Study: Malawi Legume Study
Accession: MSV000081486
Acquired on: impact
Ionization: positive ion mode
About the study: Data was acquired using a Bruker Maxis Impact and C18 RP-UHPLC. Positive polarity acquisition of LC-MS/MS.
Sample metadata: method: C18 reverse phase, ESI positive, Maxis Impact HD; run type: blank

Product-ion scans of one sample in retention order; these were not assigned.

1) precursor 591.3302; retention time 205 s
m/e	Abund
82.0710	9
131.0831	9
179.0175	8
225.1301	10
251.1635	9
292.0047	11
299.0882	15
329.2075	10
343.1647	100
344.1718	19
359.0701	9
401.9624	10
407.0727	14
413.1906	9
433.9839	11
452.4649	13
464.2254	15
467.2390	10
469.1981	9
535.4559	10
536.8537	9
567.4234	10

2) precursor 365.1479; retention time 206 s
m/e	Abund
83.0872	79
135.0903	97
136.0614	76
139.0738	76
149.9992	76
166.0889	85
170.0085	64
189.1125	64
194.9292	64
218.9477	61
228.8703	70
228.9111	97
235.9178	79
247.0270	79
253.9916	94
261.1496	100
304.1346	85
317.9516	67
321.9478	94
331.1995	85
343.0729	85
363.2323	70

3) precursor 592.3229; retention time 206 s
m/e	Abund
86.0982	6
146.1932	7
167.0698	5
187.1342	7
239.1541	6
245.0715	6
269.1227	6
295.0110	6
310.9107	5
339.0025	6
343.1652	100
344.1687	19
378.9206	8
391.9601	6
467.2380	8
476.0525	6
528.9362	6
534.6326	6
552.7356	7
560.2073	6
589.3021	7
592.3234	24

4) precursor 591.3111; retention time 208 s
m/e	Abund
89.9232	7
101.9668	11
211.1239	7
214.8874	7
265.1313	11
274.2943	9
277.1007	9
282.0949	10
289.9112	9
292.2018	8
343.1658	100
344.1719	31
345.1622	12
382.8117	7
392.1946	8
416.2419	7
466.2333	11
507.4252	7
545.2083	7
556.2549	7
582.3248	7
591.3091	86

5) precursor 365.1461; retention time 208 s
m/e	Abund
161.0062	91
190.9594	77
205.9987	100
214.9226	51
250.9356	69
264.9098	74
265.0537	60
305.0215	86
316.9219	49
321.1209	77
329.0989	71
335.1934	54
337.2001	54
339.2260	77
340.8702	91
363.2046	74
363.2933	69

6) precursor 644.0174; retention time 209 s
m/e	Abund
198.9398	54
206.9484	83
207.1156	100
218.7955	51
264.9796	54
291.9960	77
316.1304	91
329.1451	69
350.9926	71
366.3792	74
393.9721	86
395.9668	57
403.3573	66
422.0104	51
465.8550	54
526.9006	74
533.9634	57
546.5511	71
555.5187	74
618.1438	54
639.9504	63
642.3498	66

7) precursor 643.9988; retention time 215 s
m/e	Abund
125.0309	59
128.0718	62
242.9407	41
282.1113	39
331.1892	39
357.2439	54
359.9908	67
383.2038	46
403.9048	39
418.0274	66
433.0748	52
438.0090	54
443.0157	43
472.0125	39
473.9960	46
476.0883	41
477.7427	43
511.5739	49
530.2783	46
560.9504	75
578.9628	49
641.3517	100

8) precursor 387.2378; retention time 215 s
m/e	Abund
99.9885	14
178.0124	15
234.0294	19
234.9502	11
237.1089	10
244.9943	17
261.1006	14
274.9359	9
306.9792	18
309.1835	9
312.9148	12
331.2145	17
348.0378	15
353.2073	17
369.0249	22
385.2657	10
387.2382	100

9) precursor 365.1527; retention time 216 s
m/e	Abund
102.0674	36
117.0891	100
168.1035	27
189.0191	29
194.9273	49
197.0507	50
200.9592	27
221.9408	58
232.0830	38
254.1560	39
268.0153	32
275.0039	49
300.1476	29
300.9348	47
300.9885	41
307.1447	32
311.0335	32
318.9369	39
325.0537	30
338.0681	36
341.1390	38
351.0137	45

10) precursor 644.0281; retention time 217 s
m/e	Abund
185.0915	20
193.0695	33
236.9158	23
266.0070	24
275.0508	22
287.0578	28
303.1073	21
328.1778	21
338.9871	31
343.9887	21
354.4188	24
421.9547	23
437.8983	24
523.1949	31
542.4789	21
544.4050	34
552.3467	23
583.9617	25
594.9427	22
622.0462	24
641.0121	100
641.1298	24

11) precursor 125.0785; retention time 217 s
m/e	Abund
84.0462	36
84.9572	100
102.9695	24
108.0362	26
123.1589	22

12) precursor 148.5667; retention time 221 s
m/e	Abund
105.0341	100
122.0182	14
128.0175	19
129.9809	20

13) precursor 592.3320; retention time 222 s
m/e	Abund
171.0633	3
192.9686	3
197.0111	3
208.1708	3
269.0787	3
269.1269	4
277.1289	3
343.1136	4
343.1637	100
344.1727	15
345.1682	5
352.0845	4
355.9246	3
365.1318	4
370.9581	3
406.0302	3
464.2173	3
466.2416	4
498.3013	4
589.3073	5
590.3146	4
592.3250	16

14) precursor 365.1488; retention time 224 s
m/e	Abund
116.0712	34
176.9301	34
200.9749	34
235.0898	47
263.0840	55
267.9917	64
276.0324	66
277.0030	38
285.1227	41
303.0439	40
311.8958	43
318.1811	36
319.7542	36
320.9770	36
324.1192	85
324.1452	100
345.0490	36
346.1012	55
349.2992	36
350.3760	41
359.0264	33
363.2763	48

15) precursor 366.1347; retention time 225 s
m/e	Abund
89.1068	30
118.0934	47
133.0291	36
160.9247	39
164.0830	41
185.0778	38
191.0029	50
201.1243	44
217.8612	36
248.9145	42
271.8995	39
282.9980	33
285.1700	32
288.0100	38
298.9472	47
305.1668	32
312.9772	32
324.1402	52
332.9558	35
362.0142	42
364.3286	56
366.1357	100

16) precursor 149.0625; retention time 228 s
m/e	Abund
100.0774	6
105.0345	15
115.9593	5
122.0183	8
132.0060	11
137.0421	9
149.0618	100

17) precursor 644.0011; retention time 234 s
m/e	Abund
104.1001	8
129.1048	9
145.0500	8
159.0094	13
229.9784	11
237.9685	10
238.0496	9
272.9516	8
287.1534	8
394.9839	9
399.1229	8
415.1738	9
430.4994	8
468.9951	8
476.0992	9
481.7559	13
500.9780	8
502.0720	11
536.9207	8
537.1138	9
545.5089	9
644.0031	100

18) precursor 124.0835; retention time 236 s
m/e	Abund
80.0528	7
112.0377	7
124.0870	100

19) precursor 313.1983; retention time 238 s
m/e	Abund
80.0192	9
105.0306	9
111.0828	7
123.0792	9
125.0280	5
132.9825	4
135.1161	7
138.0677	6
140.0286	10
149.0591	100
150.0530	6
177.0225	7
237.1854	7
242.1033	5
248.8876	7
257.8755	6
277.1828	7
288.9391	7
291.0084	7
300.0404	7
308.9138	9
313.1967	66

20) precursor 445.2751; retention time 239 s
m/e	Abund
88.0338	6
115.0750	5
188.0228	5
194.0314	6
197.0142	8
205.0050	6
215.0252	7
218.1651	5
233.0746	6
250.9439	8
276.0140	5
324.8565	6
331.2273	6
341.1906	6
352.9873	6
383.9811	5
389.1568	5
406.0313	6
420.0321	7
438.9328	5
443.3308	11
445.2776	100

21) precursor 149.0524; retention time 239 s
m/e	Abund
91.0529	25
105.0344	100
122.0155	24
130.0910	23
131.0728	23
139.0846	28

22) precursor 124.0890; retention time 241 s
m/e	Abund
84.0445	8
95.0869	6
124.0872	100

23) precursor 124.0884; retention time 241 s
m/e	Abund
77.0065	5
97.0067	7
124.0868	100

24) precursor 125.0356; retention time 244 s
m/e	Abund
83.0624	35
84.9607	100
98.0574	33
102.9702	59
107.9468	31
113.0210	20
125.0359	23

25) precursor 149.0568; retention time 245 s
m/e	Abund
105.0333	10
130.0884	3
130.9663	4
138.9894	4
149.0605	100

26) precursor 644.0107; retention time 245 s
m/e	Abund
127.0914	8
160.1164	9
160.9839	11
179.9408	9
218.0010	10
234.8775	8
257.0076	10
304.0192	9
320.0207	8
327.1375	8
334.9614	10
369.0836	9
386.0104	8
396.9448	9
410.9536	13
423.2493	9
445.0655	9
542.0917	10
545.5067	8
598.4912	11
641.8439	9
644.0110	100

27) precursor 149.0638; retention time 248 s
m/e	Abund
98.9904	4
105.0362	14
129.1691	8
130.0045	3
131.9293	5
132.0040	3
146.0270	3
149.0614	100

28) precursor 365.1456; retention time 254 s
m/e	Abund
89.0650	10
124.0775	8
174.1001	6
185.0522	14
229.0546	7
245.0685	5
260.9937	9
261.8297	7
278.9348	6
282.0945	12
283.0804	9
286.9168	8
287.1125	9
287.1516	12
290.9750	5
309.1392	8
316.8846	6
341.2536	7
365.1407	100

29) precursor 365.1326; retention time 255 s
m/e	Abund
90.0590	10
130.0287	8
158.9602	6
180.0210	5
196.0301	6
266.1349	7
270.2788	10
272.1629	8
273.0332	7
276.0483	8
286.1460	8
308.1883	7
315.0491	8
324.0424	11
329.7566	7
334.1458	9
337.8940	6
339.2271	8
340.9764	6
347.1812	9
356.9463	6
365.1360	100

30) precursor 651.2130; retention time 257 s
m/e	Abund
159.0883	4
162.0780	6
163.0756	4
174.0771	4
177.0487	4
177.1149	4
230.9654	4
246.9451	4
298.9763	6
337.0588	7
337.1056	100
338.1113	36
339.1103	15
360.0327	7
377.9206	6
417.0693	5
437.0756	4
496.9796	5
507.2783	5
515.4491	5
516.9252	5
555.0002	4

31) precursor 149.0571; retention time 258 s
m/e	Abund
105.0338	49
106.0349	8
132.0072	7
136.0055	6
149.0611	100

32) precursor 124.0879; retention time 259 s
m/e	Abund
106.0725	7
124.0881	100

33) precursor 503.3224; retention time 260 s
m/e	Abund
84.0823	8
138.0243	7
164.0713	7
184.1458	8
186.0408	9
191.0132	7
203.0160	7
227.0973	8
252.9485	7
263.0092	7
293.2070	8
300.1537	8
301.1247	7
359.1776	7
392.9496	7
393.9721	8
410.0232	10
410.9786	7
456.0203	8
484.3623	7
501.7447	8
503.3200	100

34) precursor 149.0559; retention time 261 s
m/e	Abund
105.0335	100
108.0822	68
133.0658	57

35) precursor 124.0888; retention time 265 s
m/e	Abund
110.9519	11
116.9729	4
119.0153	8
124.0864	100

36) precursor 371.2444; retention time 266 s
m/e	Abund
83.0848	10
124.0861	8
133.0988	7
146.0058	9
147.1183	14
155.0679	7
188.9297	7
191.9608	7
196.1048	10
213.0753	8
225.1161	8
246.9518	7
257.2356	7
281.0848	10
328.9846	9
329.1371	12
335.1143	9
348.0103	10
354.6536	9
358.0170	7
369.2037	7
371.2410	100

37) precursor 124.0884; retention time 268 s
m/e	Abund
83.0623	3
83.0845	3
84.9605	4
115.9634	4
117.9600	3
124.0869	100

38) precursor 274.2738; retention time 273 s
m/e	Abund
88.0779	6
137.0947	8
159.1880	11
163.9598	7
176.8832	5
183.0848	5
197.1864	9
200.9703	7
218.0325	7
222.1423	10
237.1834	8
240.1230	6
241.0667	8
241.7547	10
256.2428	6
256.8764	7
257.1526	5
274.2770	100

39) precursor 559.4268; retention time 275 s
m/e	Abund
99.0813	60
117.0919	71
168.0402	49
175.1357	80
219.0986	45
233.1800	69
273.0594	58
291.2355	65
309.2330	58
321.3526	51
351.3488	45
367.0228	53
367.2567	45
370.9799	49
386.0078	55
426.0892	49
434.8329	51
528.5344	47
541.3542	100
541.4066	58
542.4152	51
557.3045	51

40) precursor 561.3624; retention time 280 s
m/e	Abund
145.1006	6
182.9959	7
193.0832	9
204.0099	6
216.8863	8
232.1028	6
234.1778	11
240.9567	8
309.8876	7
314.8976	6
343.3388	6
399.0737	9
406.4670	6
433.8401	8
449.1153	6
460.8759	6
505.3354	7
516.2589	9
518.2275	6
547.3516	7
559.2828	9
561.3586	100

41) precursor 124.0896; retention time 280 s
m/e	Abund
83.0563	5
84.0450	6
100.0129	11
117.9633	4
124.0877	100

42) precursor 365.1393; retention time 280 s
m/e	Abund
97.0398	5
115.0519	7
123.0774	6
136.0612	5
152.0611	5
193.1609	5
207.9945	7
218.1144	5
257.1428	6
257.9384	6
287.1649	6
288.0454	11
318.9299	5
334.0103	9
335.0956	5
341.0642	8
344.9287	7
347.0953	5
348.0702	4
356.7046	5
363.1821	5
365.1364	100

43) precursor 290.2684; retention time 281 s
m/e	Abund
157.0875	6
165.1056	7
186.1455	5
209.9601	4
230.0100	8
238.0909	5
242.2298	6
242.2567	24
251.0557	4
257.1841	7
267.1639	7
272.2309	4
285.0701	6
286.1271	4
288.2071	4
288.2807	7
290.2722	100

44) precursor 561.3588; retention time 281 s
m/e	Abund
81.0704	5
158.0277	5
167.0267	6
220.0287	5
276.8652	5
311.1501	4
347.0177	5
363.9859	6
399.4814	5
402.7956	4
407.2948	4
419.8515	5
424.1539	4
443.2425	5
462.0261	4
485.0119	7
486.0217	6
498.5913	6
499.9701	6
502.4517	6
559.4272	6
561.3622	100

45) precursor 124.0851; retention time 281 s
m/e	Abund
84.9623	9
97.0296	9
107.0613	6
124.0866	100

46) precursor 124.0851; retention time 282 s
m/e	Abund
83.0573	5
107.0594	3
124.0866	100

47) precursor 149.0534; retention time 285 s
m/e	Abund
105.0336	100
106.0374	19
122.0177	14

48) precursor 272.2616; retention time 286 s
m/e	Abund
95.0842	19
98.9845	17
106.0852	33
169.1038	16
179.0531	21
195.1268	14
200.8945	19
210.1956	31
227.1305	15
231.0586	27
243.1357	23
247.9833	29
248.8731	27
254.2469	100
255.2486	21
256.2654	29
259.1032	21

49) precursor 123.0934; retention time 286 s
m/e	Abund
90.9452	25
99.0024	31
99.9455	28
105.0330	37
113.9621	51
119.0302	26
123.0904	100

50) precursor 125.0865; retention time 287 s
m/e	Abund
84.0462	25
84.9615	100
125.0858	79

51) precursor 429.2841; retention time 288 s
m/e	Abund
99.0794	8
101.0673	6
116.8532	7
127.0518	8
139.0082	6
201.1265	6
206.1071	8
257.0260	6
272.8610	6
290.9033	7
318.0167	8
346.9385	7
347.0116	7
347.1307	7
360.1686	8
370.2374	8
383.8752	7
390.1304	8
419.4629	8
420.0118	6
424.0402	7
429.2826	100

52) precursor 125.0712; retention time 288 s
m/e	Abund
81.0715	19
81.9603	25
83.0562	23
84.9616	100
100.0306	26
102.9689	23
125.0719	88

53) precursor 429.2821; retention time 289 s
m/e	Abund
90.9806	7
104.0060	5
127.0094	6
159.1188	10
241.2012	10
247.9292	5
258.2222	9
258.9228	5
265.8881	7
276.0713	9
280.0300	6
298.9586	9
366.8814	8
373.1556	7
411.2396	6
427.7660	7
429.2830	100

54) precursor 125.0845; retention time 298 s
m/e	Abund
84.9597	100
85.0386	40
116.9636	26

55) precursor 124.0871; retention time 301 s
m/e	Abund
83.0602	3
124.0871	100

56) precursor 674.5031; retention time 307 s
m/e	Abund
80.9478	10
117.0821	13
117.0920	17
131.0706	9
159.9179	10
175.1360	15
210.0827	8
233.1733	20
291.2076	11
315.1202	8
367.2717	9
413.0630	8
516.0049	18
544.7350	9
589.5842	10
599.0204	8
604.0936	11
626.9045	9
657.4206	10
657.4653	22
659.4851	18
674.4961	100

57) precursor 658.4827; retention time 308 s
m/e	Abund
117.0909	100
118.0943	13
175.1335	65
176.1347	8
197.9725	5
211.9682	5
233.1738	27
291.2226	10
292.2199	5
309.2384	6
328.0478	5
345.0525	5
349.2597	4
407.3113	5
463.9373	5
465.0220	5
489.5175	4
497.5295	6
514.8323	5
543.6109	4
623.5370	4
655.0864	5

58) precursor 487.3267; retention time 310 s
m/e	Abund
156.0803	5
158.9857	6
162.1102	6
174.9423	5
176.9642	5
243.9374	6
299.2549	7
305.0925	5
313.1982	5
340.9306	5
345.0350	6
358.9675	6
389.1379	6
399.2213	7
419.0046	9
425.9908	8
442.4759	5
445.1426	8
447.7390	7
485.1308	5
485.3066	7
487.3230	100

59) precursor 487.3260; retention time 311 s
m/e	Abund
125.0799	6
219.0183	6
226.9444	6
254.0386	6
286.2189	6
295.0193	5
300.2590	6
311.1152	7
337.1062	10
338.0830	5
355.2144	5
430.1807	6
437.1860	8
443.9036	7
447.0719	5
460.0336	6
464.0273	8
466.2554	7
467.0004	6
467.2597	7
476.2217	6
487.3272	100

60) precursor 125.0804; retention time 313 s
m/e	Abund
84.0458	51
84.9592	100
98.9767	19
107.0656	26

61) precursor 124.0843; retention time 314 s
m/e	Abund
84.0453	5
124.0869	100

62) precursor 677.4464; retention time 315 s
m/e	Abund
233.1643	12
260.0150	9
306.1195	9
306.9066	9
307.9815	8
329.1938	9
337.1355	11
343.1634	8
365.0711	10
365.1365	21
389.0103	8
488.8947	9
532.3489	9
537.4814	11
538.5380	12
622.4050	10
630.0922	12
657.4860	9
675.2076	8
675.3289	21
675.4991	10
677.4475	100

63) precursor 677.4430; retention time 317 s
m/e	Abund
118.9194	4
183.1231	7
188.0548	5
194.9576	5
221.1179	5
337.1037	26
365.1414	15
366.1345	5
389.0220	6
420.7907	5
424.0355	4
466.6727	6
494.8065	4
536.5374	6
536.5635	6
538.4887	5
549.1075	5
591.8690	5
616.9695	4
673.9669	5
674.5171	5
677.4489	100
